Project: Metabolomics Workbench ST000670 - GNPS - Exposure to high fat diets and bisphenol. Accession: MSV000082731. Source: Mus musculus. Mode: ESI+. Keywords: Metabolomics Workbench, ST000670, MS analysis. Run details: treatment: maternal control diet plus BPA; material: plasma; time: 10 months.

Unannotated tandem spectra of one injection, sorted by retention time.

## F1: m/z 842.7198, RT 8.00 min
mz = { 184.0725,656.5665,780.5578,784.5814,824.6482,839.6326 };
intensity = { 48,5,7,5,9,100 };

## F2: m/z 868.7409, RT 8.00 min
mz = { 184.0729,810.5997,839.6360,842.6602 };
intensity = { 15,15,5,100 };

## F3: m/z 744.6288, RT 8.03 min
mz = { 184.0733,313.2748,339.2891,577.5191,595.5367,612.5568,744.6267 };
intensity = { 34,37,49,100,6,23,98 };

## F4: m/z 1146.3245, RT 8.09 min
mz = { 355.0700,371.1001,648.6266,663.5683,666.6387,684.6488,787.5624,788.6100,806.5903,846.4478,846.5342,846.6362,1146.3271 };
intensity = { 5,6,4,5,23,35,16,13,23,5,5,100,32 };

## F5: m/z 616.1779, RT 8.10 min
mz = { 264.2683,265.2485,265.2667,557.1581,603.4418,603.5339,603.5822,616.1774 };
intensity = { 4,6,4,4,4,100,10,61 };

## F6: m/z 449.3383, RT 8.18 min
mz = { 59.0616,149.0225,167.0355,187.1086,279.1585,391.2821,436.3463,449.3394 };
intensity = { 100,74,28,5,21,54,47,29 };

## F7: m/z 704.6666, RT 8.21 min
mz = { 59.0622,369.3525,553.4631,628.5989,650.6417,668.5944,704.6622 };
intensity = { 4,3,5,6,7,100,17 };

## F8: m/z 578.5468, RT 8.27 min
mz = { 492.4402,569.3788,569.4335,569.4603,569.4685,578.5394 };
intensity = { 3,5,100,3,7,71 };

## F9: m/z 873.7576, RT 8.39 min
mz = { 184.0725,786.6053,814.5770,815.6993,837.6805,852.6805,873.7541 };
intensity = { 23,8,4,66,7,100,19 };

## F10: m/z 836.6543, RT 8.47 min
mz = { 184.0729,264.2679,614.6246,632.6338,653.6052,671.6318,695.6345,777.5944,794.6872,812.6133,836.6428 };
intensity = { 10,4,2,6,1,6,24,2,16,32,100 };

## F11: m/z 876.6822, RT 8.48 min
mz = { 184.0726,695.6344,818.6691,836.6395,876.6835 };
intensity = { 15,20,3,100,90 };

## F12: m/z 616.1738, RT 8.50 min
mz = { 252.2679,264.2681,282.2780,586.5869,604.6016,616.1765 };
intensity = { 6,63,8,10,100,19 };

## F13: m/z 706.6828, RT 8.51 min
mz = { 59.0620,264.2699,604.6077,607.3895,630.6191,663.4551,670.6113,680.6644,706.6816 };
intensity = { 15,2,1,2,5,4,27,17,100 };

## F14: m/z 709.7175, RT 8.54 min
mz = { 88.1116,264.2673,282.2771,293.2855,339.2884,340.2913,354.3821,367.3265,368.3208,370.3564,586.5923,604.6034,618.6305,622.6176,630.6178,632.5682,636.6312,637.3040,645.5271,645.5466,645.5973,650.5842,654.5449,654.6336,667.5593,667.6043,667.6741,709.7141 };
intensity = { 24,35,20,5,30,20,4,12,25,4,21,100,5,26,8,99,27,11,15,7,61,17,3,65,7,32,4,93 };

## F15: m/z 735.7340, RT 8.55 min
mz = { 88.1121,184.0722,264.2690,282.2769,339.2884,340.2930,368.3242,604.6028,617.1798,622.6115,630.6213,632.5663,636.6361,637.3030,645.5428,645.6009,645.6273,648.6276,650.5763,654.6046,654.6353,667.6031,667.6416,709.4975,709.5438,709.7187,733.3793,735.7323 };
intensity = { 29,11,14,6,4,3,2,24,2,7,27,18,6,2,3,9,1,9,2,2,10,7,2,2,1,28,2,100 };

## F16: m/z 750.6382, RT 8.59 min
mz = { 359.2198,369.3510,727.5637,750.6375 };
intensity = { 10,8,100,19 };

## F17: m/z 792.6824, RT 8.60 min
mz = { 88.1122,184.0717,299.0611,310.3147,359.0300,415.0361,493.3930,503.1122,504.1030,519.4147,597.4823,603.5317,721.4681,721.4954,727.5522,727.5749,750.6301,758.2275,758.5686,759.2220,775.6488,780.5184,780.5583,780.6237,780.6904,792.6808 };
intensity = { 16,11,6,4,8,3,10,6,5,7,11,7,6,9,5,9,8,52,100,20,3,5,74,5,7,45 };

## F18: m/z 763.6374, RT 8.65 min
mz = { 59.0620,184.0721,185.0749,370.3558,556.5016,616.1813,617.1767,703.5682,726.5566,726.6450,726.7297,727.5480,739.4819,739.5057,739.5636,739.6349,761.1785 };
intensity = { 40,62,11,6,4,30,4,34,5,6,3,3,5,10,51,100,4 };

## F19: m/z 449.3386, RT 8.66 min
mz = { 59.0616,149.0222,167.0309,279.1584,391.2841,436.3424,449.3381 };
intensity = { 100,30,5,7,44,41,63 };

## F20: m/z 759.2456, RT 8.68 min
mz = { 59.0621,184.0718,185.0758,266.2827,284.2932,299.0598,300.0625,302.3037,337.2744,340.3595,430.0890,503.1120,588.6005,589.5519,606.6184,607.5634,616.1669,624.6282 };
intensity = { 4,69,8,5,9,4,3,3,9,10,3,4,6,18,100,7,6,99 };

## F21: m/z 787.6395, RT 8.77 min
mz = { 184.0724,185.0758,359.2202,727.5618 };
intensity = { 46,5,9,100 };

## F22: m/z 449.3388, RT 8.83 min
mz = { 59.0620,133.1007,145.1010,147.1154,149.1303,161.1312,215.1816,243.2066,257.2283,259.2422,271.2444,369.0049,369.2205,369.3496,449.3371 };
intensity = { 56,3,5,9,10,13,7,7,4,8,4,3,4,100,18 };

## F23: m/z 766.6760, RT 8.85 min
mz = { 88.1126,184.0723,758.5673,761.5934,766.6682 };
intensity = { 18,12,14,100,91 };

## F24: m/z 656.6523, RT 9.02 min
mz = { 313.2770,327.0547,338.2062,339.2891,367.3223,383.3135,439.3749,467.4113,591.3800,591.5704,605.5405,605.5550,608.6314,609.5815,616.1821,621.4324,621.5800,626.5699,626.6113,656.6431 };
intensity = { 4,6,3,27,4,4,6,7,7,87,3,3,14,22,4,4,3,4,15,100 };

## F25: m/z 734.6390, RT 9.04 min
mz = { 88.1127,184.0723,369.3512,383.3670,430.3737,435.3473,437.3618,601.5208,616.1779,617.1796,627.2787,717.4970,717.5828,734.6344 };
intensity = { 6,66,5,20,3,18,16,17,12,5,4,3,7,100 };

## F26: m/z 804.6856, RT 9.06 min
mz = { 102.1276,184.0722,413.2653,414.2682,599.5067,621.4835,734.5615,745.4765,804.6839 };
intensity = { 2,20,57,27,2,14,2,14,100 };

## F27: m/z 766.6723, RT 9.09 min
mz = { 88.1124,264.2690,282.2768,369.3467,441.2889,591.4055,646.6503,647.4575,647.5502,664.4572,664.6599,766.6661 };
intensity = { 10,19,3,5,4,3,37,100,4,4,7,57 };

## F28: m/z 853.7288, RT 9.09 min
mz = { 184.0726,597.4883,759.5768,788.6121,830.5622,830.6966,846.6968,853.7286 };
intensity = { 19,6,5,3,5,22,100,97 };

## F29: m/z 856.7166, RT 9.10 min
mz = { 184.0724,597.4883,830.6985,846.6990,853.6200,853.7281,856.7173 };
intensity = { 18,5,10,34,4,100,89 };

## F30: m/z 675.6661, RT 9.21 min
mz = { 360.3532,616.1796,640.6306,658.6408,675.6682 };
intensity = { 96,4,100,4,28 };

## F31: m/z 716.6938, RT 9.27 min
mz = { 59.0621,343.2236,680.6210,703.6969,711.5687,716.6934 };
intensity = { 18,8,7,24,100,31 };

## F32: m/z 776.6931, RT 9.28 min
mz = { 88.1119,184.0733,369.3524,395.3643,405.0226,479.3940,639.6224,640.6367,671.5843,680.6172,681.6339,699.4003,703.7010,711.5377,711.5693,711.6138,716.4581,716.5544,716.6910,734.5708,734.6490,747.5296,747.5585,747.5866,747.6317,747.7102,747.7560,776.6833 };
intensity = { 15,28,41,9,6,5,5,32,11,9,21,6,30,11,87,25,17,6,50,76,53,12,8,8,100,15,23,56 };

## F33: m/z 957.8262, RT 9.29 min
mz = { 601.5194,613.4796,615.4979,639.5036,895.7380,921.7501,957.8176 };
intensity = { 6,6,5,5,59,100,23 };

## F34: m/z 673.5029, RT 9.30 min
mz = { 147.1179,161.1312,203.1778,215.1760,233.2327,243.2126,259.2408,303.2314,358.3362,367.3364,369.3515,370.3529,371.3619,638.6181,639.6183,671.5743 };
intensity = { 4,4,3,3,4,5,4,8,8,12,100,10,5,29,12,82 };

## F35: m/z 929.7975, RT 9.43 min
mz = { 59.0622,575.5014,576.5078,577.5206,578.5210,601.5188,602.5247,604.5455,858.7641,876.7763,893.7214,893.8047,929.7937 };
intensity = { 3,5,9,3,6,4,9,1,10,3,44,8,100 };

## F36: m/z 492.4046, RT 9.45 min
mz = { 102.1277,301.1406,391.2896,413.2679,419.2372,478.3907,492.4047 };
intensity = { 100,3,8,33,6,47,26 };

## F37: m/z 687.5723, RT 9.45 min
mz = { 147.1158,161.1321,243.2114,301.2172,319.2271,369.3518,413.2705,475.2916,478.3872,492.4079,687.5677 };
intensity = { 4,5,4,5,30,100,6,3,8,4,68 };

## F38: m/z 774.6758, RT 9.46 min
mz = { 88.1127,184.0729,758.5709,760.5839,774.6762 };
intensity = { 12,26,31,100,54 };

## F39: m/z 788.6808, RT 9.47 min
mz = { 184.0723,489.3961,491.4086,599.5001,601.5195,782.5687,786.6015,788.6742 };
intensity = { 44,4,10,5,8,23,100,44 };

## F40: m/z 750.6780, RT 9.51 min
mz = { 88.1123,721.4772,721.6226,750.6732 };
intensity = { 18,2,26,100 };

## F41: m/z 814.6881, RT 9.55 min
mz = { 184.0722,197.0807,198.0827,517.4227,519.4390,573.4846,599.5049,625.5164,749.5074,796.5515,797.6389,808.5836,814.6830 };
intensity = { 21,5,2,7,2,2,6,3,3,2,10,67,100 };

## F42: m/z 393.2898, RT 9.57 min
mz = { 57.0715,58.0825,71.0858,149.0220,150.0251,151.0272,167.0326,169.0400,177.0076,177.0435,191.0610,195.0162,195.0538,217.0768,219.0546,219.0645,219.0787,237.0279,237.0593,279.0928,290.9749,368.8824,393.2890 };
intensity = { 7,4,8,100,72,48,14,4,29,14,13,47,22,9,21,8,5,6,8,61,4,5,41 };

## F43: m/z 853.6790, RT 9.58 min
mz = { 184.0710,795.6266,810.6008,812.6185,812.6582,817.6108,817.7047,853.6870 };
intensity = { 5,3,26,31,7,100,9,19 };

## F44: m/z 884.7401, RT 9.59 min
mz = { 184.0719,339.2903,543.4413,549.4875,551.5028,563.4603,565.4830,567.4387,573.4926,575.5060,577.5142,591.4945,597.4846,599.5065,623.5085,625.5183,783.5749,810.6051,812.6102,817.6121,847.6780,847.7355,853.6974,864.5267,864.7065,864.7678,867.7138,884.7399 };
intensity = { 4,5,11,4,8,5,7,8,10,7,7,21,9,22,6,29,7,4,9,26,10,7,11,5,100,16,5,91 };

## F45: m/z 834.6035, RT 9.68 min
mz = { 184.0720,575.4955,577.5225,775.5168,782.5656,806.5626,834.5963 };
intensity = { 28,5,4,3,21,93,100 };

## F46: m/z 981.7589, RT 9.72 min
mz = { 291.2315,292.2357,655.4919,656.4983,871.6818,897.6959,897.7448,963.7280,964.7320,981.7662 };
intensity = { 12,3,9,6,9,14,4,69,100,50 };

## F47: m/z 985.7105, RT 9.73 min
mz = { 291.2324,655.4899,656.4957,677.4710,897.6910,963.7303,964.7320,980.2947,980.7572,981.2787,981.5928,981.6800,981.7591,981.7926,981.8471,982.2725,985.7094 };
intensity = { 3,4,6,2,3,12,55,2,4,2,2,2,13,10,2,8,100 };

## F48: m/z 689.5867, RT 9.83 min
mz = { 135.1180,147.1173,219.2089,233.2322,257.2234,321.2357,369.1947,369.3516,383.3304,689.5791 };
intensity = { 3,8,3,5,3,10,7,56,100,77 };

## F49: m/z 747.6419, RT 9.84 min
mz = { 59.0619,184.0736,343.2236,369.3507,689.5763,689.5975,711.5687,734.5701,734.6423,747.6377 };
intensity = { 15,9,4,7,6,6,100,28,60,67 };

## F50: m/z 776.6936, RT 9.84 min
mz = { 88.1126,184.0721,711.5705,734.6468,747.6388,760.5828,776.6863 };
intensity = { 5,26,6,3,9,100,16 };

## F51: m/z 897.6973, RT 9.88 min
mz = { 597.4877,598.4921,599.5018,600.4991,601.5107,602.5142,810.6052,859.7186,877.7267,880.7358,894.7549,897.7029 };
intensity = { 100,5,66,11,7,5,4,4,25,11,34,81 };
